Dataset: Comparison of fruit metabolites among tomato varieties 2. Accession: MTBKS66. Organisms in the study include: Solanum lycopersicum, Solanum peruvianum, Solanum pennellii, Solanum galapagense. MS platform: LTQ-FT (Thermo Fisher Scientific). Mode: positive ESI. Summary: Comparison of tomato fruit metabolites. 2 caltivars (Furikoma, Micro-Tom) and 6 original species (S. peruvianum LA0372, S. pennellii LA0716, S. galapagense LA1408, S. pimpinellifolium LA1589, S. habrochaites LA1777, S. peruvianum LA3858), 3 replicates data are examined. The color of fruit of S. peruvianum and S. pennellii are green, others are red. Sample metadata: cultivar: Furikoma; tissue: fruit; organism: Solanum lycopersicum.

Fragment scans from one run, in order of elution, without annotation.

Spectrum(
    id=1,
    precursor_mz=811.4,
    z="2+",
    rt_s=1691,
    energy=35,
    ms2={308.3: 3, 439.2: 2, 456.3: 1, 457.4: 1, 533.7: 1, 538.3: 1, 555.5: 1, 627.5: 1, 666.3: 15, 666.9: 4, 671.5: 2, 680.3: 52, 681.1: 12, 722.8: 12, 723.4: 3, 727.9: 3, 729.0: 2, 736.8: 100, 737.5: 31, 788.6: 18, 793.3: 4, 793.9: 6, 794.6: 2, 802.1: 5, 994.5: 3, 995.4: 3, 1065.6: 5, 1066.6: 6, 1067.5: 3, 1164.6: 7, 1165.5: 17, 1166.5: 4, 1221.5: 4, 1222.5: 7, 1223.7: 2, 1359.5: 1}
)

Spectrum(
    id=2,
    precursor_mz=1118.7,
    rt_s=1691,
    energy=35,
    ms2={931.2: 60, 956.0: 60, 1045.5: 68, 1100.3: 100}
)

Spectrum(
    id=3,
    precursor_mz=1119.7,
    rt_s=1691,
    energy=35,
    ms2={351.3: 23, 638.2: 100, 681.1: 82, 932.0: 86, 1055.9: 57, 1077.0: 37, 1084.2: 32, 1101.7: 26}
)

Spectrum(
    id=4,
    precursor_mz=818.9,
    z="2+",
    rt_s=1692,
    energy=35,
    ms2={308.3: 4, 472.3: 8, 571.3: 4, 642.3: 5, 665.9: 11, 666.6: 7, 671.1: 4, 679.8: 25, 680.5: 26, 687.7: 7, 688.6: 4, 722.5: 13, 727.7: 4, 736.3: 44, 737.0: 27, 744.6: 17, 777.7: 36, 778.5: 21, 786.6: 100, 787.5: 17, 801.2: 16, 801.8: 5, 808.4: 8, 809.5: 9, 994.3: 9, 995.3: 4, 1065.4: 15, 1066.4: 6, 1136.6: 4, 1163.9: 5, 1164.6: 32, 1165.6: 23, 1221.5: 9, 1222.6: 6, 1358.6: 7, 1359.7: 8}
)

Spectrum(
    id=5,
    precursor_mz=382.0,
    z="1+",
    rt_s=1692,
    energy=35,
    ms2={314.0: 100}
)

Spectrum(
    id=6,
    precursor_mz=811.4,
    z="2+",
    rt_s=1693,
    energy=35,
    ms2={251.4: 1, 308.2: 2, 439.2: 2, 440.3: 1, 538.3: 1, 626.3: 1, 666.2: 13, 666.8: 4, 671.5: 3, 679.8: 10, 680.5: 50, 681.4: 5, 722.3: 2, 723.1: 17, 728.2: 6, 736.8: 100, 737.5: 33, 780.7: 2, 788.6: 26, 789.5: 1, 793.5: 10, 794.5: 5, 801.9: 5, 994.3: 2, 995.4: 5, 1065.4: 3, 1066.5: 10, 1067.5: 2, 1164.5: 10, 1165.5: 23, 1166.6: 6, 1182.1: 1, 1221.5: 2, 1222.5: 10, 1223.5: 3, 1359.2: 2}
)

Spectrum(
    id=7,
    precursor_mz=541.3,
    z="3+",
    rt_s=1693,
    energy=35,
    ms2={456.2: 1, 482.1: 2, 491.4: 12, 497.8: 4, 509.7: 9, 525.0: 2, 525.9: 5, 529.3: 1, 582.7: 2, 626.3: 2, 680.0: 5, 736.5: 100, 737.4: 3}
)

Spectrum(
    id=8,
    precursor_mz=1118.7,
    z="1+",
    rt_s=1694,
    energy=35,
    ms2={538.3: 100, 1005.3: 36, 1082.0: 32}
)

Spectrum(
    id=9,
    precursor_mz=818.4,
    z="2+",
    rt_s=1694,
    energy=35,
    ms2={290.3: 3, 308.1: 4, 455.2: 4, 472.3: 8, 571.4: 6, 642.5: 5, 665.9: 10, 679.8: 38, 680.5: 19, 688.0: 8, 699.2: 4, 722.5: 7, 723.2: 7, 727.6: 5, 736.3: 46, 736.9: 20, 744.6: 13, 777.7: 39, 778.4: 19, 786.6: 100, 792.7: 5, 801.2: 17, 808.6: 4, 994.4: 10, 995.4: 3, 1065.5: 20, 1066.5: 7, 1136.7: 4, 1164.5: 40, 1165.5: 17, 1180.5: 3, 1181.5: 3, 1221.5: 11, 1222.6: 9, 1358.6: 6, 1359.6: 4}
)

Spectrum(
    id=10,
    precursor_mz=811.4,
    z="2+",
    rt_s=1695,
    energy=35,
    ms2={308.3: 3, 439.3: 1, 456.3: 2, 538.5: 1, 555.2: 1, 666.3: 12, 667.0: 3, 671.9: 1, 680.2: 45, 681.0: 17, 722.8: 11, 723.5: 6, 728.0: 7, 736.8: 100, 737.4: 34, 738.1: 1, 780.3: 1, 788.5: 20, 789.5: 2, 793.3: 5, 794.0: 9, 802.1: 4, 994.5: 2, 995.5: 5, 996.4: 1, 1065.4: 4, 1066.5: 7, 1067.5: 2, 1137.7: 1, 1164.5: 8, 1165.5: 18, 1166.6: 5, 1221.5: 3, 1222.5: 8, 1223.5: 3, 1359.7: 1}
)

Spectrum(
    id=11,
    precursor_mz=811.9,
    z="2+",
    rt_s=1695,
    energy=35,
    ms2={308.2: 1, 456.3: 2, 666.1: 6, 667.0: 8, 671.6: 1, 680.2: 19, 681.0: 42, 682.1: 2, 691.9: 1, 722.8: 3, 723.5: 9, 724.5: 1, 728.2: 3, 728.9: 3, 737.2: 100, 738.0: 14, 789.0: 19, 790.0: 1, 793.9: 4, 794.6: 4, 802.4: 4, 994.4: 2, 995.5: 3, 996.5: 1, 1065.5: 3, 1066.5: 4, 1067.5: 5, 1138.7: 1, 1164.6: 4, 1165.6: 9, 1166.5: 12, 1167.5: 3, 1221.8: 3, 1222.7: 3, 1223.6: 4, 1224.6: 2}
)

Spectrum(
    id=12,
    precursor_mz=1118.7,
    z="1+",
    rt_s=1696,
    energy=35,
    ms2={322.4: 97, 667.3: 40, 817.8: 100, 1100.3: 92}
)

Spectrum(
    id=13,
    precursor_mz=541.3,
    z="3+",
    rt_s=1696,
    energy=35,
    ms2={456.2: 1, 482.0: 2, 491.4: 15, 497.8: 4, 509.7: 10, 525.7: 5, 582.8: 2, 626.3: 1, 680.1: 4, 736.5: 100, 737.4: 2}
)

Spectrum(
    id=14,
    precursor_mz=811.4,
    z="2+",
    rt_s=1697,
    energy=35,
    ms2={308.2: 2, 309.3: 1, 439.3: 2, 440.5: 1, 456.2: 2, 538.4: 1, 666.2: 9, 667.0: 3, 679.8: 7, 680.5: 44, 714.6: 1, 723.0: 14, 728.1: 5, 736.9: 100, 737.9: 3, 780.3: 1, 788.5: 15, 793.6: 9, 794.5: 3, 801.9: 2, 802.6: 2, 994.4: 2, 995.5: 4, 1038.4: 1, 1065.4: 3, 1066.5: 5, 1137.6: 1, 1164.6: 5, 1165.5: 16, 1166.5: 5, 1221.6: 3, 1222.6: 6, 1223.6: 2}
)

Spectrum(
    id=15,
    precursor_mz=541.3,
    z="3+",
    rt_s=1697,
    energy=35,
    ms2={456.2: 1, 491.3: 14, 497.9: 4, 509.7: 9, 525.6: 6, 582.8: 2, 626.3: 1, 680.1: 4, 736.5: 100, 737.4: 3}
)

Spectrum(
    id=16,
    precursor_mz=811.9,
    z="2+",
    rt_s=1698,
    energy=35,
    ms2={308.3: 2, 457.3: 1, 666.1: 6, 666.8: 7, 667.5: 2, 671.5: 1, 680.2: 20, 680.9: 38, 682.1: 3, 722.6: 4, 723.3: 11, 723.9: 3, 728.2: 5, 729.1: 3, 736.6: 27, 737.4: 100, 788.9: 18, 789.6: 6, 794.2: 12, 795.1: 1, 802.6: 5, 994.4: 2, 995.5: 2, 996.4: 3, 1065.5: 2, 1066.5: 5, 1067.4: 8, 1068.5: 2, 1164.6: 5, 1165.7: 13, 1166.6: 12, 1167.6: 3, 1221.7: 2, 1222.6: 4, 1223.6: 7, 1224.5: 2}
)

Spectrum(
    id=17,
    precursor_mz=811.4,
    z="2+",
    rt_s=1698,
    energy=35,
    ms2={308.2: 2, 439.1: 1, 456.3: 2, 538.3: 2, 556.5: 1, 626.3: 1, 665.9: 3, 666.6: 10, 671.7: 2, 679.8: 8, 680.5: 53, 681.3: 3, 714.7: 1, 723.0: 16, 727.8: 3, 728.6: 3, 736.9: 100, 737.9: 6, 779.8: 2, 788.5: 19, 793.8: 8, 802.1: 2, 994.5: 2, 995.4: 3, 1065.5: 4, 1066.6: 7, 1067.5: 1, 1164.7: 9, 1165.6: 14, 1166.6: 5, 1221.6: 4, 1222.5: 8, 1223.4: 2}
)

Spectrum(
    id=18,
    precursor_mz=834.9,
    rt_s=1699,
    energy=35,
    ms2={408.2: 3, 437.4: 2, 472.2: 4, 571.3: 2, 642.2: 3, 672.9: 2, 673.8: 3, 681.9: 19, 682.8: 3, 687.0: 3, 687.9: 3, 696.0: 59, 697.0: 8, 706.1: 2, 714.8: 2, 718.4: 2, 738.4: 17, 739.5: 4, 744.3: 3, 752.5: 69, 753.4: 15, 771.2: 2, 772.0: 3, 780.1: 5, 785.3: 3, 793.8: 40, 794.4: 16, 795.1: 8, 802.6: 100, 803.4: 13, 808.3: 7, 809.5: 3, 811.8: 5, 816.8: 8, 817.7: 16, 825.7: 5}
)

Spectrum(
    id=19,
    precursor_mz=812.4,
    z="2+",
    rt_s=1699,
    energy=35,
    ms2={308.3: 3, 534.2: 1, 666.5: 10, 667.5: 11, 680.5: 43, 681.4: 35, 723.0: 8, 723.9: 14, 725.1: 1, 728.5: 4, 729.5: 3, 736.8: 26, 737.7: 100, 738.5: 16, 739.4: 2, 780.2: 2, 781.0: 2, 789.5: 30, 794.6: 11, 795.4: 4, 803.3: 5, 995.4: 4, 996.4: 3, 997.5: 2, 1065.6: 1, 1066.5: 6, 1067.5: 3, 1068.5: 4, 1164.6: 3, 1165.6: 8, 1166.5: 11, 1167.5: 12, 1168.4: 2, 1222.4: 4, 1223.6: 6, 1224.7: 4}
)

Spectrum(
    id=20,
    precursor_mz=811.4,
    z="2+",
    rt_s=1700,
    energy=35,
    ms2={308.3: 2, 439.3: 1, 538.4: 1, 555.1: 1, 609.4: 1, 627.3: 1, 666.2: 14, 666.8: 3, 667.4: 2, 680.4: 53, 681.4: 4, 682.6: 1, 722.3: 2, 723.0: 12, 728.0: 5, 728.7: 2, 736.4: 28, 737.2: 100, 788.5: 21, 789.5: 2, 793.3: 7, 794.0: 6, 802.0: 3, 994.2: 2, 995.3: 4, 1065.5: 3, 1066.5: 7, 1067.5: 2, 1137.5: 1, 1164.5: 7, 1165.5: 15, 1166.6: 4, 1221.5: 4, 1222.6: 7, 1223.6: 3, 1359.6: 2}
)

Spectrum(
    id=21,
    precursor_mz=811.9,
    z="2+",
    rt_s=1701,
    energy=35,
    ms2={308.3: 2, 439.2: 2, 539.3: 2, 658.3: 1, 666.2: 7, 667.0: 15, 672.3: 3, 680.3: 23, 681.0: 42, 681.9: 1, 722.8: 3, 723.5: 14, 728.8: 7, 736.8: 44, 737.6: 100, 788.8: 19, 789.5: 11, 794.1: 11, 795.0: 2, 802.5: 6, 994.4: 3, 995.4: 3, 996.5: 3, 1065.6: 3, 1066.5: 6, 1067.4: 5, 1068.4: 2, 1164.5: 6, 1165.6: 8, 1166.5: 14, 1167.6: 2, 1221.5: 2, 1222.6: 5, 1223.4: 5, 1224.5: 2, 1360.6: 2}
)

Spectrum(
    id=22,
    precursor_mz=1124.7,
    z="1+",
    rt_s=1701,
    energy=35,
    ms2={864.4: 2, 882.5: 1, 899.5: 1, 949.3: 1, 994.8: 2, 995.6: 5, 1038.6: 3, 1062.4: 1, 1066.5: 100, 1067.6: 3, 1096.5: 4, 1106.6: 23, 1107.6: 2}
)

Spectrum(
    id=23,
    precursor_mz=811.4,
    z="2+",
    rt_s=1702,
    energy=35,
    ms2={308.3: 2, 439.2: 1, 456.2: 2, 609.2: 1, 626.4: 1, 666.2: 10, 667.2: 4, 671.8: 1, 680.2: 37, 681.0: 13, 722.8: 10, 723.5: 4, 728.2: 6, 736.9: 100, 737.9: 6, 764.8: 1, 780.4: 1, 788.5: 16, 793.7: 12, 794.5: 2, 795.2: 1, 796.6: 1, 802.0: 3, 994.5: 3, 995.5: 3, 1065.3: 2, 1066.5: 6, 1067.5: 2, 1137.5: 1, 1164.6: 8, 1165.6: 17, 1166.6: 4, 1221.7: 3, 1222.6: 6, 1223.5: 2, 1359.4: 2}
)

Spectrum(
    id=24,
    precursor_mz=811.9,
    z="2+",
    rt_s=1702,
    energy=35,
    ms2={308.2: 2, 457.3: 2, 657.9: 1, 666.5: 15, 667.5: 3, 672.1: 2, 679.9: 7, 680.7: 56, 681.5: 11, 722.7: 7, 723.4: 12, 724.1: 5, 728.5: 6, 736.7: 31, 737.5: 100, 738.5: 4, 780.8: 1, 789.0: 31, 790.0: 2, 794.2: 14, 802.6: 5, 994.4: 2, 995.4: 4, 996.4: 3, 1065.5: 3, 1066.6: 6, 1067.6: 3, 1068.4: 3, 1164.5: 7, 1165.7: 13, 1166.6: 15, 1167.5: 4, 1221.5: 3, 1222.5: 5, 1223.5: 7, 1224.6: 2}
)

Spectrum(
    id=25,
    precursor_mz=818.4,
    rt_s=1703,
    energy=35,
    ms2={278.2: 3, 308.3: 2, 373.4: 2, 415.2: 2, 455.3: 5, 472.2: 8, 571.4: 6, 642.4: 2, 665.7: 10, 666.5: 6, 671.7: 3, 679.8: 42, 680.5: 19, 687.7: 3, 688.4: 5, 722.4: 17, 723.2: 2, 727.7: 4, 728.4: 3, 730.4: 3, 736.3: 58, 737.0: 24, 744.3: 13, 744.9: 5, 764.2: 3, 769.5: 2, 777.8: 36, 778.4: 12, 780.0: 3, 786.6: 100, 791.6: 2, 796.1: 3, 800.7: 14, 801.6: 16, 808.4: 5, 809.4: 3}
)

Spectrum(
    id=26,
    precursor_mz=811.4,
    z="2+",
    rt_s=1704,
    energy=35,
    ms2={308.2: 2, 439.2: 1, 456.3: 1, 538.2: 1, 666.2: 9, 667.0: 4, 671.3: 2, 680.2: 35, 681.0: 14, 722.9: 11, 728.1: 4, 736.9: 100, 737.9: 4, 780.3: 1, 788.4: 18, 793.3: 3, 794.0: 5, 801.9: 2, 802.5: 2, 994.4: 1, 995.5: 3, 1065.5: 4, 1066.5: 7, 1067.5: 2, 1164.6: 9, 1165.5: 13, 1166.5: 6, 1167.4: 1, 1221.6: 2, 1222.6: 7, 1223.6: 3, 1359.4: 2}
)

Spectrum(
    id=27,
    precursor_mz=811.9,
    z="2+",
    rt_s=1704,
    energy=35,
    ms2={308.3: 2, 438.8: 1, 456.3: 2, 539.2: 1, 626.2: 1, 666.0: 4, 666.8: 6, 667.5: 3, 680.0: 7, 680.7: 36, 681.4: 9, 722.8: 6, 723.5: 9, 727.8: 1, 728.7: 4, 737.2: 100, 738.0: 15, 788.8: 15, 789.6: 6, 794.2: 10, 795.0: 3, 802.5: 4, 995.5: 2, 996.5: 2, 1065.4: 2, 1066.4: 4, 1067.4: 4, 1164.5: 4, 1165.6: 11, 1166.5: 10, 1167.5: 3, 1183.7: 1, 1222.6: 4, 1223.6: 6, 1360.3: 1, 1361.0: 1}
)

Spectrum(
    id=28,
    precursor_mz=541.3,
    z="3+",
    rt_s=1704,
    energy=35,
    ms2={453.7: 1, 456.2: 1, 482.2: 1, 491.4: 11, 497.9: 3, 509.7: 11, 525.7: 7, 582.9: 2, 626.5: 1, 679.8: 3, 680.4: 2, 728.1: 1, 736.5: 100, 737.4: 4}
)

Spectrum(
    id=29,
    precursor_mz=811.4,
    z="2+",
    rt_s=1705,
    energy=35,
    ms2={308.2: 2, 439.2: 1, 456.2: 1, 609.5: 1, 626.3: 1, 666.2: 12, 667.0: 4, 671.5: 2, 680.3: 39, 681.0: 13, 715.0: 1, 722.4: 1, 723.1: 12, 724.2: 1, 727.9: 5, 728.8: 1, 737.0: 100, 737.9: 4, 780.1: 2, 781.2: 1, 788.4: 13, 789.0: 5, 793.6: 9, 794.5: 2, 802.0: 2, 994.4: 2, 995.5: 4, 1065.5: 4, 1066.6: 7, 1164.5: 7, 1165.5: 16, 1166.5: 4, 1221.6: 4, 1222.5: 7, 1223.5: 1, 1359.6: 1}
)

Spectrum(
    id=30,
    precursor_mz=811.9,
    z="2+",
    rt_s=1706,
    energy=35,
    ms2={308.2: 3, 456.2: 1, 538.3: 1, 666.1: 4, 667.0: 7, 672.1: 1, 680.3: 30, 681.0: 30, 682.0: 2, 722.8: 5, 723.5: 9, 724.2: 1, 728.6: 4, 737.1: 100, 738.0: 15, 789.0: 19, 793.9: 6, 794.5: 6, 802.3: 4, 803.0: 1, 994.5: 1, 995.6: 2, 996.5: 3, 1065.5: 2, 1066.5: 4, 1067.5: 4, 1068.4: 2, 1164.5: 3, 1165.6: 9, 1166.5: 9, 1167.6: 4, 1221.5: 3, 1222.5: 5, 1223.5: 5, 1224.6: 1, 1360.6: 2}
)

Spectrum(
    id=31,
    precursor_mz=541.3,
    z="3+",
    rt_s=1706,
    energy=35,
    ms2={405.0: 1, 491.4: 16, 497.7: 4, 498.5: 1, 509.7: 7, 524.6: 1, 525.4: 3, 526.0: 3, 582.7: 1, 626.2: 1, 679.8: 2, 680.4: 2, 736.6: 100, 737.4: 5, 808.4: 1}
)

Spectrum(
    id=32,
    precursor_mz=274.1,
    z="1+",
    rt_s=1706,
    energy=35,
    ms2={118.9: 2, 120.0: 4, 121.1: 2, 121.9: 2, 147.0: 63, 148.1: 95, 153.0: 100, 154.1: 92, 179.1: 3, 180.1: 5, 189.1: 1, 190.2: 7, 231.1: 1, 232.2: 9, 246.2: 2, 256.2: 4}
)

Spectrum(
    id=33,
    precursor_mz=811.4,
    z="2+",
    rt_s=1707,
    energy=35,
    ms2={308.2: 2, 439.1: 1, 456.2: 1, 457.3: 1, 666.2: 11, 666.8: 3, 667.6: 1, 679.8: 7, 680.5: 45, 681.5: 3, 714.3: 1, 723.0: 12, 728.2: 5, 736.9: 100, 737.9: 5, 764.1: 1, 780.0: 1, 781.1: 1, 788.5: 19, 789.5: 2, 793.7: 5, 794.5: 2, 801.8: 2, 802.6: 1, 994.4: 2, 995.4: 3, 1065.4: 4, 1066.4: 7, 1067.5: 2, 1164.5: 6, 1165.5: 16, 1166.4: 6, 1221.4: 3, 1222.5: 7, 1223.4: 2, 1359.6: 1}
)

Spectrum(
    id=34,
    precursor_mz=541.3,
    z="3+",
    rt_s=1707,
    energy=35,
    ms2={404.9: 1, 456.2: 1, 482.0: 2, 491.3: 14, 497.7: 3, 509.6: 8, 525.4: 4, 526.1: 2, 582.6: 1, 626.3: 2, 679.9: 3, 728.0: 1, 736.5: 100, 737.5: 2, 808.3: 1}
)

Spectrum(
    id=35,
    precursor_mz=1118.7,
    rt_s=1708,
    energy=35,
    ms2={791.6: 33, 795.5: 59, 1100.5: 100}
)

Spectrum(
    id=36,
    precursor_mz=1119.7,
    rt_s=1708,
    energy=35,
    ms2={758.1: 69, 777.5: 100, 1101.6: 26}
)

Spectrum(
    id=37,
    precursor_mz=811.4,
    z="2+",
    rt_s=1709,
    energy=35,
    ms2={308.1: 2, 439.2: 2, 538.3: 2, 657.8: 1, 666.3: 13, 671.7: 2, 680.2: 41, 680.9: 15, 682.5: 1, 714.0: 1, 714.8: 1, 723.1: 12, 724.1: 2, 728.1: 5, 737.0: 100, 738.0: 5, 788.6: 19, 789.6: 2, 793.1: 3, 793.8: 6, 794.6: 2, 802.5: 2, 994.3: 3, 995.4: 2, 1038.3: 1, 1065.5: 4, 1066.5: 6, 1067.5: 1, 1137.5: 1, 1164.6: 7, 1165.5: 19, 1166.5: 7, 1221.7: 3, 1222.5: 8, 1223.6: 2, 1359.8: 1}
)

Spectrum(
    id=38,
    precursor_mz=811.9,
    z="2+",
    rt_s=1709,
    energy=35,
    ms2={308.2: 4, 658.8: 3, 666.0: 8, 667.0: 16, 680.2: 27, 681.0: 68, 682.1: 5, 683.5: 2, 714.5: 2, 723.1: 18, 723.9: 5, 728.2: 6, 728.8: 6, 736.6: 40, 737.3: 100, 738.0: 39, 788.9: 32, 789.5: 8, 793.7: 7, 794.5: 12, 796.4: 3, 802.6: 6, 995.4: 4, 996.5: 3, 1065.4: 4, 1066.5: 11, 1067.5: 7, 1068.5: 2, 1164.5: 8, 1165.5: 14, 1166.5: 21, 1167.5: 7, 1221.5: 2, 1222.5: 7, 1223.5: 8, 1224.6: 4}
)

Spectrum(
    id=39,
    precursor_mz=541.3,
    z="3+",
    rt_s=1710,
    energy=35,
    ms2={456.2: 1, 482.1: 1, 491.5: 14, 497.9: 5, 509.7: 8, 525.7: 5, 582.8: 2, 626.3: 2, 680.0: 5, 736.5: 100, 737.4: 2}
)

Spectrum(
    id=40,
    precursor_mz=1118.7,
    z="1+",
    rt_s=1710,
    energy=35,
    ms2={501.1: 100, 793.2: 77, 1058.5: 52, 1072.3: 19}
)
